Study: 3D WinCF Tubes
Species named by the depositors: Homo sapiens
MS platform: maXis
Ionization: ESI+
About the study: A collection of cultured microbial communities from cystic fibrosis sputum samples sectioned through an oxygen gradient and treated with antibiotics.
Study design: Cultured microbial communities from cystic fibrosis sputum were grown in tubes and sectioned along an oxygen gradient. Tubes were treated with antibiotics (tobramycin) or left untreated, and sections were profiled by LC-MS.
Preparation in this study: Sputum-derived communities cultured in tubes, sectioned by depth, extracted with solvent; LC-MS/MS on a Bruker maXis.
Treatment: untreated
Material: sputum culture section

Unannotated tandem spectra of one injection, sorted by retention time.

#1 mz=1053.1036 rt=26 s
> 86.095=62
> 132.101=205
> 133.093=57
> 170.053=113
> 185.067=65
> 188.014=46
> 204.047=59
> 220.034=57
> 462.267=65
> 661.977=65
> 883.851=61
> 910.843=59
> 922.008=999
> 922.129=57
> 923.011=243

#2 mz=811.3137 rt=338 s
> 177.066=46
> 202.102=42
> 219.072=44
> 282.272=38
> 286.180=37
> 352.806=38
> 361.745=37
> 408.790=40
> 409.158=135
> 410.157=120
> 425.136=999
> 425.244=58
> 425.302=56
> 426.139=340
> 427.140=77
> 437.220=40
> 454.831=43
> 471.796=40
> 591.010=37
> 639.082=40
> 680.954=41
> 699.935=52

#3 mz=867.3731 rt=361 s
> 173.121=64
> 200.109=46
> 235.169=48
> 289.133=51
> 406.838=43
> 424.672=53
> 437.197=77
> 438.202=61
> 446.417=52
> 453.167=999
> 453.244=62
> 454.169=237
> 454.949=50
> 455.173=149
> 459.169=43
> 464.150=42
> 465.371=64
> 519.017=43
> 535.757=53
> 638.966=62
> 782.110=52
> 800.979=43

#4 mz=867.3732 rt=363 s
> 102.093=39
> 119.079=40
> 140.070=41
> 173.117=36
> 191.127=37
> 200.892=37
> 222.908=50
> 240.004=40
> 249.165=38
> 321.184=41
> 328.067=48
> 437.190=107
> 438.209=37
> 451.889=43
> 453.168=999
> 453.254=49
> 454.171=303
> 455.168=144
> 517.886=38
> 533.239=47
> 577.982=38
> 585.986=37

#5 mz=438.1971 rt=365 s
> 80.947=37
> 93.070=44
> 99.045=49
> 107.085=57
> 111.040=37
> 119.086=48
> 133.099=40
> 138.087=37
> 164.177=50
> 177.159=48
> 232.103=38
> 237.893=49
> 243.103=38
> 303.121=110
> 303.341=38
> 305.075=38
> 341.672=37
> 355.271=45
> 395.705=43
> 407.193=37
> 425.073=39
> 438.197=999

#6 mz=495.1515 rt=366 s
> 104.109=78
> 161.056=76
> 202.113=85
> 234.173=81
> 246.724=63
> 253.131=62
> 258.914=102
> 263.238=80
> 271.201=72
> 279.055=63
> 303.115=78
> 304.121=80
> 313.084=69
> 344.160=77
> 368.987=63
> 379.264=67
> 384.859=70
> 402.771=65
> 437.191=999
> 438.194=293
> 439.199=134
> 490.910=92

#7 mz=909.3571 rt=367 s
> 89.923=91
> 145.100=68
> 163.058=57
> 250.117=55
> 350.071=60
> 361.046=55
> 368.006=61
> 415.217=57
> 437.194=999
> 438.194=592
> 439.196=114
> 441.980=57
> 473.334=65
> 491.135=95
> 493.133=78
> 495.147=188
> 499.166=218
> 500.198=67
> 667.046=56
> 681.084=63
> 788.383=61
> 824.281=68

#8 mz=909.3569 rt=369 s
> 104.104=65
> 107.967=76
> 120.092=59
> 140.070=62
> 184.070=64
> 236.947=56
> 344.924=71
> 430.084=66
> 437.194=999
> 438.199=337
> 491.130=61
> 493.358=67
> 495.152=151
> 499.152=126
> 500.167=75
> 553.291=67
> 625.432=72
> 628.538=72
> 649.347=69
> 752.766=59
> 811.003=59
> 840.505=56

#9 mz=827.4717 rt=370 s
> 121.081=147
> 184.075=138
> 206.161=135
> 230.996=133
> 246.003=113
> 254.823=113
> 264.267=246
> 272.050=125
> 281.144=128
> 329.242=130
> 386.100=125
> 409.268=154
> 412.290=169
> 437.194=999
> 437.270=140
> 438.200=241
> 439.197=142
> 453.162=176
> 551.487=123
> 566.361=147
> 598.131=123
> 677.255=138

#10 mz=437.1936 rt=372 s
> 80.949=27
> 92.056=41
> 95.009=35
> 119.084=31
> 132.043=24
> 136.090=32
> 143.090=36
> 145.052=33
> 184.072=37
> 184.999=26
> 258.987=27
> 278.146=37
> 285.178=33
> 303.122=104
> 303.978=26
> 306.921=25
> 331.055=24
> 340.992=31
> 367.129=27
> 419.041=29
> 435.207=24
> 437.194=999

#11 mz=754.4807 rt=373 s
> 87.051=128
> 119.088=108
> 135.002=110
> 181.203=152
> 183.105=118
> 184.074=492
> 184.107=126
> 185.080=126
> 341.804=102
> 343.157=100
> 359.973=102
> 380.950=126
> 437.191=999
> 438.195=416
> 439.194=100
> 439.280=106
> 441.286=110
> 454.159=178
> 495.227=124
> 520.409=106
> 621.193=158
> 637.063=120

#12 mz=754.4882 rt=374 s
> 173.079=147
> 176.060=111
> 184.054=124
> 184.080=109
> 219.081=133
> 231.080=126
> 233.043=133
> 286.136=116
> 290.798=105
> 337.229=133
> 340.258=114
> 342.370=105
> 391.297=135
> 428.696=137
> 434.452=166
> 437.191=999
> 438.198=303
> 502.236=126
> 517.882=105
> 523.129=103
> 651.464=124
> 689.331=103

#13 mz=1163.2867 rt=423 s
> 183.097=57
> 240.858=51
> 242.284=999
> 243.286=222
> 244.285=56
> 244.984=61
> 274.966=50
> 328.835=60
> 405.092=47
> 516.372=62
> 535.394=49
> 722.485=65
> 725.545=72
> 782.583=49
> 791.813=62
> 829.562=53
> 904.268=48
> 922.000=194
> 923.014=78
> 936.568=47
> 937.030=49
> 1144.069=58

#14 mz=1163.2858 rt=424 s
> 143.131=65
> 233.028=69
> 242.010=64
> 242.283=999
> 243.284=350
> 243.996=65
> 244.286=60
> 245.289=54
> 265.285=64
> 386.881=60
> 394.263=68
> 709.168=71
> 744.552=53
> 755.538=55
> 783.556=55
> 832.926=58
> 907.990=55
> 922.011=156
> 922.163=68
> 922.998=88
> 1039.410=68
> 1161.773=54

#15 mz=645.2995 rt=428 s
> 100.939=115
> 129.140=136
> 133.083=127
> 156.132=153
> 158.969=170
> 177.114=129
> 238.955=160
> 279.198=131
> 286.993=139
> 287.985=196
> 313.165=117
> 321.244=115
> 350.301=115
> 368.322=131
> 371.166=131
> 389.984=131
> 415.249=120
> 418.879=124
> 465.237=999
> 466.249=143
> 523.097=131
> 645.296=143

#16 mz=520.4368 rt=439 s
> 57.009=86
> 80.947=72
> 120.084=75
> 121.971=78
> 124.998=88
> 127.135=75
> 129.138=89
> 135.083=107
> 145.104=107
> 181.841=85
> 184.073=807
> 216.099=73
> 234.048=76
> 242.285=999
> 243.103=86
> 243.286=243
> 246.137=76
> 249.181=81
> 308.096=95
> 341.168=73
> 403.174=89
> 502.254=78

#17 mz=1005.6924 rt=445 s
> 104.110=86
> 261.167=102
> 317.854=102
> 345.770=112
> 429.219=88
> 513.242=86
> 524.374=999
> 524.480=110
> 525.373=388
> 526.284=139
> 526.372=214
> 536.402=112
> 546.348=141
> 547.350=148
> 547.880=106
> 548.341=93
> 584.250=90
> 646.996=102
> 655.941=108
> 781.555=106
> 865.101=104
> 943.449=91

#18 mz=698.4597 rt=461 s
> 47.914=105
> 86.096=100
> 89.062=97
> 160.026=104
> 164.932=73
> 184.073=999
> 185.075=81
> 207.112=86
> 242.152=73
> 282.105=124
> 285.152=81
> 343.213=97
> 345.230=86
> 359.367=84
> 458.983=83
> 519.376=99
> 523.457=91
> 552.165=89
> 559.499=88
> 561.156=84
> 664.448=75
> 665.465=86

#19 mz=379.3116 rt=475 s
> 94.066=98
> 115.073=92
> 135.007=95
> 136.945=57
> 164.942=67
> 177.066=89
> 182.082=215
> 183.089=72
> 184.083=57
> 194.079=75
> 195.094=47
> 196.096=83
> 202.119=116
> 207.098=53
> 209.120=56
> 235.145=66
> 253.109=98
> 278.143=70
> 279.182=53
> 317.231=75
> 339.255=59
> 379.313=999

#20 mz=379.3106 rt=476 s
> 126.095=88
> 139.117=91
> 146.037=75
> 151.096=62
> 169.072=96
> 182.081=262
> 184.054=65
> 185.099=106
> 188.099=77
> 195.091=101
> 196.096=80
> 198.104=85
> 209.102=75
> 232.088=65
> 250.082=68
> 280.125=73
> 283.268=59
> 293.149=68
> 341.238=80
> 343.220=109
> 362.187=73
> 379.313=999

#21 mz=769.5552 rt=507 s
> 91.050=181
> 93.064=149
> 97.104=153
> 164.007=238
> 176.900=170
> 184.074=763
> 185.137=151
> 200.914=166
> 204.182=140
> 252.307=151
> 264.268=210
> 313.269=185
> 341.303=500
> 361.281=172
> 592.567=164
> 603.533=149
> 625.518=400
> 626.510=149
> 627.531=999
> 628.538=463
> 629.551=223
> 755.632=142

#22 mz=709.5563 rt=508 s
> 157.142=147
> 177.069=132
> 184.074=999
> 185.073=194
> 190.059=130
> 239.284=147
> 247.096=121
> 267.154=134
> 274.037=136
> 353.153=124
> 353.267=722
> 354.270=281
> 361.193=119
> 367.328=111
> 377.257=117
> 378.978=111
> 379.283=695
> 380.289=196
> 566.536=121
> 567.459=117
> 706.563=181
> 707.521=132

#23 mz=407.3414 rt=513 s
> 93.074=32
> 113.901=26
> 144.098=23
> 163.010=21
> 176.150=20
> 182.084=135
> 183.084=48
> 187.148=22
> 195.092=32
> 196.101=22
> 209.105=56
> 219.208=31
> 229.855=25
> 237.737=24
> 260.955=28
> 278.222=27
> 279.188=23
> 293.197=24
> 396.168=31
> 401.882=31
> 405.353=23
> 407.342=999

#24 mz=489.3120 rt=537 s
> 55.910=145
> 82.942=98
> 85.063=94
> 149.060=94
> 191.105=109
> 201.058=109
> 202.048=103
> 277.175=96
> 291.131=98
> 292.962=105
> 295.164=101
> 302.206=105
> 307.107=96
> 363.176=210
> 370.328=135
> 389.329=96
> 413.364=120
> 418.228=105
> 419.233=103
> 423.313=105
> 431.239=101
> 489.310=999

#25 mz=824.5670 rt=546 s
> 86.097=91
> 145.064=80
> 146.987=79
> 167.093=89
> 184.073=999
> 186.080=82
> 229.139=79
> 264.272=143
> 308.176=90
> 441.232=94
> 551.510=108
> 633.181=95
> 642.576=131
> 643.577=134
> 687.520=89
> 756.544=108
> 760.480=83
> 765.491=97
> 766.499=120
> 804.623=80
> 808.576=106
> 821.565=79

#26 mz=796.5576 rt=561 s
> 96.093=81
> 123.120=73
> 181.126=78
> 184.072=999
> 185.073=142
> 204.083=76
> 233.179=72
> 239.133=69
> 361.366=79
> 615.492=71
> 621.481=78
> 627.465=85
> 652.542=86
> 654.557=102
> 735.495=116
> 740.585=85
> 741.561=97
> 760.569=71
> 782.360=72
> 783.599=70
> 794.596=76
> 796.565=126

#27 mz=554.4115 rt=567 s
> 87.040=165
> 117.091=168
> 133.083=101
> 183.178=110
> 184.075=110
> 250.082=95
> 252.265=168
> 253.153=101
> 253.286=98
> 264.268=999
> 265.273=240
> 266.274=112
> 282.281=242
> 296.353=97
> 314.288=100
> 411.383=276
> 412.382=130
> 422.315=98
> 509.389=122
> 534.523=249
> 551.638=147
> 552.403=107

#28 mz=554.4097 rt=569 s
> 88.048=164
> 99.080=156
> 151.011=164
> 155.011=170
> 172.149=167
> 230.121=175
> 250.251=260
> 252.273=172
> 264.269=999
> 265.269=464
> 282.280=217
> 287.988=183
> 297.295=172
> 412.384=416
> 511.446=196
> 516.521=228
> 521.453=191
> 534.523=408
> 535.521=199
> 537.406=164
> 552.489=193
> 552.633=246

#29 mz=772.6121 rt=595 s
> 89.061=42
> 111.119=47
> 120.985=46
> 131.035=77
> 133.086=148
> 150.104=46
> 184.073=999
> 205.106=46
> 233.171=44
> 253.293=54
> 341.332=47
> 385.368=53
> 439.339=56
> 565.510=42
> 578.526=58
> 627.539=87
> 628.537=137
> 630.555=52
> 634.515=55
> 756.548=65
> 768.638=45
> 772.606=75

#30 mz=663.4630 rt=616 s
> 87.044=147
> 89.062=126
> 99.078=132
> 117.094=195
> 136.074=124
> 143.931=160
> 149.136=126
> 153.124=130
> 203.186=134
> 252.269=287
> 264.269=999
> 275.227=122
> 277.232=136
> 282.287=193
> 293.209=338
> 305.242=130
> 337.272=191
> 351.266=134
> 391.215=117
> 391.262=139
> 632.494=174
> 663.458=197

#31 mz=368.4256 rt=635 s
> 81.069=90
> 114.087=99
> 124.084=120
> 132.089=115
> 137.126=73
> 193.144=120
> 251.090=84
> 264.267=130
> 292.116=92
> 293.183=101
> 307.319=105
> 311.181=57
> 320.971=105
> 324.325=330
> 368.429=999

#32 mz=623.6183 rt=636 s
> 117.091=175
> 118.086=193
> 157.125=175
> 165.110=208
> 173.118=175
> 173.150=265
> 177.106=175
> 181.951=187
> 185.149=178
> 242.248=205
> 257.145=223
> 264.268=999
> 265.272=220
> 297.278=199
> 309.322=202
> 311.257=217
> 356.328=193
> 358.372=184
> 384.341=208
> 521.589=193
> 588.467=180
> 620.528=214

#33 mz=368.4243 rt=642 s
> 79.057=93
> 116.051=95
> 134.075=69
> 149.136=81
> 161.054=82
> 167.109=81
> 183.143=61
> 187.846=68
> 238.129=68
> 258.201=60
> 268.094=95
> 286.193=55
> 293.146=71
> 300.230=90
> 324.205=87
> 324.331=332
> 325.331=84
> 337.375=93
> 345.763=61
> 349.339=61
> 352.388=90
> 368.423=999

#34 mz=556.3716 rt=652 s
> 98.100=695
> 123.118=514
> 137.098=628
> 149.136=676
> 180.199=514
> 193.155=485
> 215.180=723
> 255.294=771
> 270.275=599
> 280.286=504
> 282.273=495
> 297.271=523
> 300.292=523
> 361.330=609
> 449.346=485
> 465.548=504
> 482.513=504
> 511.349=542
> 543.734=685
> 552.091=523
> 553.645=504
> 554.563=999

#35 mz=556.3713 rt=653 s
> 89.113=767
> 117.089=732
> 123.114=674
> 125.136=848
> 133.086=767
> 149.131=720
> 173.132=604
> 176.071=743
> 204.080=685
> 239.146=779
> 274.156=627
> 282.320=639
> 284.301=627
> 362.219=651
> 396.359=593
> 437.197=685
> 449.346=720
> 451.046=790
> 534.118=662
> 537.385=651
> 537.550=999
> 554.570=801

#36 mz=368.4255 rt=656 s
> 83.087=72
> 96.092=51
> 106.874=60
> 122.107=51
> 147.113=53
> 184.896=57
> 195.113=63
> 208.769=77
> 213.013=68
> 213.117=63
> 307.141=42
> 311.301=63
> 316.184=57
> 324.328=130
> 325.335=48
> 334.174=59
> 348.229=52
> 366.365=37
> 368.426=999

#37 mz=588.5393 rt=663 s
> 87.044=108
> 95.087=108
> 102.066=116
> 109.100=88
> 123.038=96
> 123.115=131
> 158.020=95
> 163.002=118
> 177.132=108
> 187.108=106
> 212.195=113
> 226.953=106
> 271.267=101
> 280.255=88
> 295.174=91
> 299.273=95
> 308.298=110
> 383.760=90
> 470.462=111
> 586.568=170
> 586.622=91
> 588.540=999

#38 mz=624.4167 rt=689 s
> 111.117=85
> 226.959=89
> 252.266=98
> 261.707=80
> 264.267=310
> 265.272=141
> 282.274=85
> 313.274=84
> 383.139=169
> 384.138=89
> 439.202=243
> 440.214=102
> 441.210=91
> 495.266=999
> 496.271=202
> 497.262=91
> 551.331=595
> 552.333=295
> 569.331=96
> 591.491=91
> 607.382=250
> 608.393=162

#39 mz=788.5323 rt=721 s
> 87.041=128
> 107.114=124
> 109.094=130
> 124.086=119
> 146.993=162
> 155.081=135
> 184.073=999
> 184.164=126
> 211.108=124
> 221.143=162
> 451.378=126
> 507.404=128
> 584.601=160
> 639.502=135
> 647.499=232
> 649.525=178
> 650.607=130
> 660.557=130
> 768.649=137
> 786.063=126
> 786.606=205
> 788.525=155

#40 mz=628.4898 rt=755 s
> 95.083=47
> 97.102=43
> 111.076=49
> 124.126=43
> 133.097=52
> 169.197=45
> 183.057=53
> 189.088=63
> 208.218=55
> 247.246=51
> 264.268=62
> 283.315=49
> 313.274=51
> 314.284=47
> 325.158=58
> 337.265=43
> 560.499=999
> 561.502=299
> 562.511=118
> 575.495=45
> 576.505=43
> 594.524=59

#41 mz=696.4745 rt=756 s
> 87.046=110
> 95.081=116
> 105.085=118
> 117.092=108
> 157.135=139
> 162.049=118
> 184.105=120
> 203.125=114
> 216.927=108
> 242.283=131
> 280.232=135
> 311.285=276
> 312.248=120
> 341.238=110
> 343.128=139
> 367.343=116
> 560.499=999
> 560.590=145
> 561.504=593
> 562.515=166
> 693.759=114
> 694.630=369

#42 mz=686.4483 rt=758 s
> 84.041=153
> 91.056=171
> 103.043=164
> 119.088=157
> 133.087=125
> 152.105=157
> 156.140=144
> 161.132=125
> 282.132=121
> 298.349=130
> 369.346=171
> 439.335=157
> 460.287=123
> 477.439=121
> 504.083=123
> 523.898=146
> 546.491=155
> 560.504=999
> 560.585=262
> 561.500=673
> 637.461=132
> 684.612=230

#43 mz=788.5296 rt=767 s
> 87.047=256
> 115.077=156
> 124.088=204
> 164.006=202
> 165.008=156
> 166.064=156
> 184.074=999
> 264.274=184
> 264.306=151
> 321.269=146
> 436.357=174
> 471.351=186
> 490.483=174
> 493.386=151
> 561.521=194
> 617.449=151
> 649.515=197
> 747.486=286
> 785.613=184
> 786.596=194
> 786.664=184
> 788.520=174

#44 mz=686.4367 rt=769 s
> 89.861=85
> 100.082=63
> 103.037=71
> 133.087=63
> 134.107=67
> 205.120=63
> 233.175=68
> 307.203=76
> 411.301=118
> 456.422=74
> 496.275=86
> 497.264=74
> 547.336=67
> 609.393=154
> 617.520=105
> 618.519=94
> 619.614=64
> 644.990=65
> 683.061=74
> 684.314=70
> 684.730=72
> 686.438=999

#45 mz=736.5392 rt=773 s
> 108.083=102
> 116.894=95
> 117.093=100
> 120.965=106
> 131.038=117
> 175.132=166
> 176.139=95
> 180.183=123
> 184.073=999
> 185.077=108
> 233.173=99
> 271.247=97
> 352.847=102
> 354.264=95
> 363.368=106
> 367.251=94
> 463.328=94
> 466.349=100
> 576.525=103
> 601.495=94
> 670.615=128
> 672.626=126

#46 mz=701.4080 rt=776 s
> 115.957=101
> 117.090=148
> 119.084=114
> 120.983=101
> 131.036=120
> 175.133=133
> 184.074=999
> 185.110=159
> 229.139=148
> 266.274=144
> 310.249=120
> 311.293=109
> 383.137=103
> 393.297=114
> 437.233=122
> 551.315=118
> 607.383=154
> 608.428=103
> 625.367=103
> 664.476=107
> 666.399=103
> 701.401=484

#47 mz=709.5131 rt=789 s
> 87.099=147
> 184.071=277
> 185.075=203
> 186.077=257
> 201.151=123
> 253.147=129
> 273.156=135
> 382.126=127
> 495.267=676
> 496.264=145
> 497.271=173
> 500.114=133
> 551.329=728
> 552.330=502
> 553.335=163
> 607.391=985
> 608.398=571
> 609.411=149
> 663.454=999
> 663.547=243
> 664.457=758
> 665.453=263

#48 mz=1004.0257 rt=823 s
> 80.949=168
> 83.020=119
> 237.908=108
> 416.847=112
> 594.893=124
> 595.678=105
> 729.583=117
> 788.215=136
> 803.767=157
> 830.530=108
> 856.568=110
> 897.003=108
> 920.251=112
> 921.995=152
> 922.037=199
> 930.907=108
> 943.986=999
> 944.072=161
> 944.164=119
> 945.000=119
> 946.012=218
> 949.156=115

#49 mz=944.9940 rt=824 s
> 80.950=811
> 180.129=749
> 191.074=999
> 233.037=749
> 252.155=952
> 409.381=780
> 496.785=843
> 521.711=734
> 546.016=796
> 602.671=858
> 670.830=890
> 694.953=702
> 704.138=749
> 705.531=702
> 711.611=999
> 725.513=734
> 734.660=702
> 743.176=734
> 788.344=734
> 791.618=843
> 807.570=718
> 860.832=734

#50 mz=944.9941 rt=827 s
> 140.065=314
> 162.064=303
> 168.035=411
> 380.213=291
> 560.891=291
> 601.885=303
> 620.772=285
> 741.643=263
> 746.686=285
> 751.729=280
> 766.572=291
> 775.747=308
> 787.629=331
> 796.193=303
> 798.865=360
> 798.910=308
> 829.648=297
> 854.259=314
> 866.907=291
> 918.912=280
> 941.154=354
> 944.990=999
